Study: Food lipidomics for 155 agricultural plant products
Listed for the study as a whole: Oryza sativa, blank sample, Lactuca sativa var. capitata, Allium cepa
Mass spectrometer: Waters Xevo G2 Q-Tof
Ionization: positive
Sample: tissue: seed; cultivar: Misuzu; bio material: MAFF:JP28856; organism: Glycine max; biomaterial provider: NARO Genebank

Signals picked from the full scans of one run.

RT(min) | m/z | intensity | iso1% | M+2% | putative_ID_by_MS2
7.90 | 872.747 | 7.4e3 | - | - |
7.90 | 867.774 | 3.1e3 | - | - |
7.94 | 892.789 | 3.7e4 | 69 | - |
7.94 | 897.604 | 2.8e4 | - | - |
7.94 | 970.838 | 2.6e4 | 74 | - |
7.94 | 877.726 | 6.9e3 | - | - |
7.94 | 948.853 | 5.6e3 | 75 | 24 |
7.97 | 894.752 | 5.9e6 | 77 | 26 |
7.97 | 895.121 | 1.9e5 | 86 | - |
7.97 | 895.634 | 1.1e5 | - | - |
7.97 | 935.777 | 9.7e4 | 66 | 22 |
7.97 | 899.770 | 1.7e4 | - | - |
7.97 | 985.622 | 8.0e3 | - | - |
7.97 | 983.621 | 7.1e3 | - | - |
7.97 | 1010.833 | 6.6e3 | 96 | - |
7.97 | 1024.851 | 3.8e3 | 79 | - |
7.97 | 965.792 | 3.6e3 | - | - |
7.97 | 894.276 | 2.6e3 | - | - |
8.01 | 918.808 | 1.0e5 | 66 | - |
8.04 | 882.750 | 2.6e5 | 58 | 21 | TG 53:6, C56H96O6 [M+NH4]+
8.04 | 856.736 | 6.9e4 | 57 | 20 |
8.04 | 881.717 | 2.7e4 | - | - |
8.04 | 818.717 | 2.0e4 | - | - |
8.04 | 960.836 | 6.1e3 | - | - |
8.04 | 820.728 | 4.2e3 | - | - |
8.04 | 915.683 | 4.0e3 | - | - |
8.08 | 844.735 | 3.3e5 | 59 | 19 | TG 50:4, C53H94O6 [M+NH4]+
8.08 | 923.778 | 1.4e4 | 68 | - |
8.08 | 886.765 | 1.2e4 | - | - |
8.08 | 974.863 | 5.7e3 | 94 | - |
8.08 | 391.284 | 4.6e3 | - | - |
8.15 | 911.779 | 6.5e4 | 62 | 23 |
8.15 | 946.839 | 2.0e4 | 70 | 28 |
8.15 | 908.767 | 1.6e4 | - | - |
8.15 | 986.832 | 5.3e3 | - | - |
8.15 | 941.795 | 4.5e3 | - | - |
8.18 | 870.751 | 3.4e6 | 60 | 18 | TG 52:5, C55H96O6 [M+NH4]+
8.22 | 896.644 | 9.4e4 | - | - |
8.22 | 973.857 | 7.2e3 | - | - |
8.22 | 898.020 | 3.0e3 | - | - |
8.22 | 599.501 | 2.9e3 | 45 | 28 |
8.22 | 988.648 | 2.4e3 | - | - |
8.26 | 896.769 | 6.2e6 | 79 | 28 | TG 54:6, C57H98O6 [M+NH4]+
8.26 | 897.137 | 2.1e5 | 87 | 64 |
8.26 | 898.642 | 1.1e5 | - | - |
8.26 | 900.108 | 7.1e4 | - | - |
8.26 | 897.908 | 6.9e4 | - | - |
8.26 | 899.365 | 6.8e4 | - | - |
8.26 | 900.348 | 4.6e4 | - | - |
8.26 | 901.086 | 9.7e3 | - | - |
8.26 | 879.735 | 6.8e3 | - | - |
8.26 | 901.318 | 6.6e3 | - | - |
8.26 | 896.198 | 3.6e3 | - | - |
8.29 | 937.793 | 9.7e4 | 67 | 23 | C59H105N2O6+
8.29 | 985.637 | 7.4e3 | 57 | - |
8.29 | 1012.850 | 6.6e3 | 72 | 22 |
8.29 | 832.737 | 5.5e3 | 41 | - |
8.29 | 976.886 | 4.4e3 | 55 | - |
8.29 | 1026.865 | 3.9e3 | 64 | - |
8.29 | 944.826 | 3.8e3 | 50 | - |
8.29 | 998.869 | 3.0e3 | - | - |
8.29 | 952.817 | 2.3e3 | - | - |
8.33 | 858.752 | 8.1e4 | 56 | 20 | TG 51:4, C54H96O6 [M+NH4]+
8.33 | 820.737 | 5.7e4 | 55 | 16 |
8.33 | 966.814 | 4.2e3 | 72 | - |
8.33 | 902.729 | 2.7e3 | - | - |
8.37 | 884.769 | 3.2e5 | 63 | 22 | C56H102NO6+
8.37 | 922.785 | 9.0e4 | 66 | 23 |
8.37 | 920.827 | 1.7e4 | - | - |
8.37 | 964.822 | 2.4e3 | - | - |
8.40 | 391.283 | 3.5e3 | - | - |
8.40 | 808.740 | 2.5e3 | - | - |
8.44 | 846.754 | 5.4e5 | 58 | 19 | TG 50:3, C53H96O6 [M+NH4]+
8.44 | 910.786 | 5.1e4 | - | - |
8.44 | 912.791 | 1.3e4 | - | - |
8.44 | 971.836 | 4.3e3 | - | - |
8.44 | 948.855 | 3.5e3 | - | - |
8.44 | 889.776 | 3.4e3 | - | - |
8.47 | 872.771 | 5.6e6 | 73 | 23 |
8.47 | 873.647 | 1.0e5 | - | - |
8.47 | 913.797 | 8.6e4 | 65 | 22 |
8.47 | 875.104 | 8.4e4 | - | - |
8.47 | 988.848 | 7.0e3 | - | - |
8.47 | 963.641 | 5.7e3 | - | - |
8.47 | 855.743 | 4.7e3 | - | - |
8.47 | 1003.880 | 3.4e3 | - | - |
8.54 | 974.872 | 4.8e3 | 69 | - |
8.54 | 834.755 | 4.5e3 | - | - |
8.54 | 942.809 | 3.8e3 | - | - |
8.58 | 898.787 | 5.9e6 | 77 | 26 | TG 54:5, C57H100O6 [M+NH4]+
8.58 | 899.157 | 1.9e5 | 84 | 63 |
8.58 | 902.620 | 1.8e4 | - | - |
8.58 | 881.735 | 2.9e3 | - | - |
8.62 | 939.813 | 9.0e4 | 71 | 23 | C59H107N2O6+
8.62 | 987.658 | 5.4e3 | - | - |
8.65 | 860.770 | 5.2e4 | 61 | 20 | C54H102NO6+
8.65 | 1014.876 | 6.1e3 | 91 | - |
8.65 | 989.660 | 5.8e3 | - | - |
8.65 | 968.832 | 5.0e3 | 61 | - |
8.69 | 924.801 | 2.4e5 | 63 | 25 | TG 56:6, C59H102O6 [M+NH4]+
8.69 | 822.755 | 2.6e4 | 56 | 17 |
8.72 | 886.786 | 3.8e5 | 60 | 19 | TG 53:4, C56H100O6 [M+NH4]+
8.72 | 972.855 | 1.1e4 | - | - |
8.76 | 848.769 | 3.0e6 | 57 | 17 | TG 50:2, C53H98O6 [M+NH4]+
8.76 | 912.801 | 9.2e4 | 68 | 20 |
8.76 | 889.797 | 7.2e4 | 60 | - |
8.76 | 978.873 | 3.5e3 | - | - |
8.76 | 953.833 | 2.7e3 | 80 | 59 |
8.80 | 575.509 | 3.0e3 | - | - |
8.80 | 1005.889 | 2.7e3 | - | - |
8.83 | 874.785 | 5.0e6 | 69 | 21 |
8.83 | 875.666 | 9.2e4 | - | - |
8.83 | 915.811 | 7.9e4 | 56 | 18 |
8.83 | 874.485 | 9.4e3 | - | - |
8.83 | 990.866 | 5.6e3 | - | - |
8.83 | 874.304 | 5.0e3 | - | - |
8.87 | 875.002 | 3.5e3 | - | - |
8.90 | 900.801 | 5.5e6 | 74 | 24 |
8.90 | 903.661 | 2.6e4 | - | - |
8.90 | 901.048 | 8.5e3 | 35 | - |
8.90 | 989.670 | 5.5e3 | 54 | - |
8.90 | 901.571 | 4.5e3 | 33 | - |
8.94 | 901.171 | 1.6e5 | 65 | - |
8.94 | 902.172 | 1.4e5 | 55 | - |
8.94 | 903.161 | 1.0e5 | - | - |
8.94 | 902.915 | 9.4e4 | - | - |
8.94 | 941.826 | 8.7e4 | 68 | 23 |
8.94 | 901.941 | 6.4e4 | - | - |
8.94 | 904.147 | 4.8e4 | - | - |
8.94 | 903.402 | 4.2e4 | - | - |
8.94 | 902.415 | 3.9e4 | - | - |
8.94 | 900.944 | 3.0e4 | - | - |
8.94 | 904.386 | 2.4e4 | - | - |
8.94 | 991.673 | 6.4e3 | 49 | 22 |
8.94 | 884.773 | 2.6e3 | - | - |
8.97 | 905.819 | 1.1e4 | 20 | - |
8.97 | 1016.882 | 6.3e3 | - | - |
8.97 | 1030.897 | 4.5e3 | 62 | 28 |
8.97 | 901.359 | 4.5e3 | - | - |
9.01 | 971.847 | 3.1e3 | - | - |
9.05 | 926.815 | 3.3e5 | 63 | 24 | TG 56:5, C59H104O6 [M+NH4]+
9.05 | 862.783 | 7.8e4 | 59 | 17 |
9.05 | 968.839 | 6.3e3 | - | - |
9.08 | 888.799 | 3.5e5 | 60 | 21 | TG 53:3, C56H102O6 [M+NH4]+
9.08 | 824.769 | 1.5e4 | - | - |
9.08 | 974.871 | 3.6e3 | - | - |
9.08 | 955.846 | 2.6e3 | 80 | - |
9.08 | 894.760 | 2.5e3 | - | - |
9.12 | 850.784 | 1.5e6 | 56 | 17 |
9.12 | 914.815 | 9.5e4 | 65 | 20 |
9.12 | 920.826 | 3.0e3 | - | - |
9.15 | 881.748 | 2.4e3 | - | - |
9.19 | 876.800 | 4.1e6 | 63 | 18 | TG 52:2, C55H102O6 [M+NH4]+
9.19 | 917.826 | 7.4e4 | 63 | 21 | C57H109N2O6+
9.19 | 878.158 | 6.8e4 | - | - |
9.19 | 877.686 | 6.6e4 | - | - |
9.19 | 877.124 | 1.6e4 | - | - |
9.19 | 992.888 | 5.4e3 | - | - |
9.19 | 965.674 | 3.7e3 | - | - |
9.19 | 1006.897 | 3.0e3 | 79 | 36 |
9.26 | 902.611 | 2.0e4 | - | - |
9.26 | 603.535 | 6.0e3 | 34 | 12 |
9.30 | 902.814 | 4.5e6 | 69 | 21 | TG 54:3, C57H104O6 [M+NH4]+
9.30 | 903.187 | 1.1e5 | 66 | - |
9.30 | 904.186 | 8.8e4 | - | - |
9.30 | 943.840 | 7.9e4 | 68 | 22 | C59H111N2O6+
9.30 | 904.926 | 6.6e4 | - | - |
9.30 | 905.176 | 6.2e4 | - | - |
9.30 | 903.955 | 4.1e4 | - | - |
9.30 | 906.162 | 2.1e4 | - | - |
9.30 | 903.908 | 2.0e4 | - | - |
9.30 | 904.428 | 1.5e4 | - | - |
9.30 | 905.675 | 1.0e4 | - | - |
9.30 | 902.515 | 9.4e3 | - | - |
9.30 | 906.401 | 7.4e3 | - | - |
9.30 | 993.683 | 4.5e3 | 59 | 24 |
9.30 | 991.684 | 4.4e3 | - | - |
9.33 | 952.829 | 2.0e4 | 59 | 24 |
9.33 | 1018.897 | 6.2e3 | 75 | 22 |
9.33 | 973.853 | 4.3e3 | - | - |
9.33 | 1032.913 | 3.7e3 | 43 | - |
9.33 | 972.854 | 3.3e3 | - | - |
9.33 | 692.632 | 2.7e3 | 44 | - |
9.33 | 885.784 | 2.5e3 | - | - |
9.37 | 1033.917 | 2.8e3 | - | - |
9.40 | 864.798 | 3.9e4 | 64 | - | C54H106NO6+
9.40 | 940.826 | 2.2e4 | 70 | - |
9.40 | 907.775 | 6.2e3 | - | - |
9.40 | 897.771 | 2.9e3 | - | - |
9.40 | 923.737 | 2.7e3 | - | - |
9.47 | 928.828 | 8.0e5 | 63 | 21 | C59H110NO6+
9.47 | 890.813 | 1.5e5 | 64 | 20 | TG 53:2, C56H104O6 [M+NH4]+
9.47 | 969.855 | 2.4e4 | 85 | 27 |
9.47 | 932.841 | 1.0e4 | - | - |
9.47 | 872.770 | 3.2e3 | - | - |
9.51 | 916.829 | 7.2e4 | 67 | 25 | C58H110NO6+
9.51 | 680.631 | 8.0e3 | - | - |
9.51 | 933.788 | 7.5e3 | - | - |
9.51 | 896.762 | 6.1e3 | - | - |
9.51 | 895.756 | 3.1e3 | - | - |
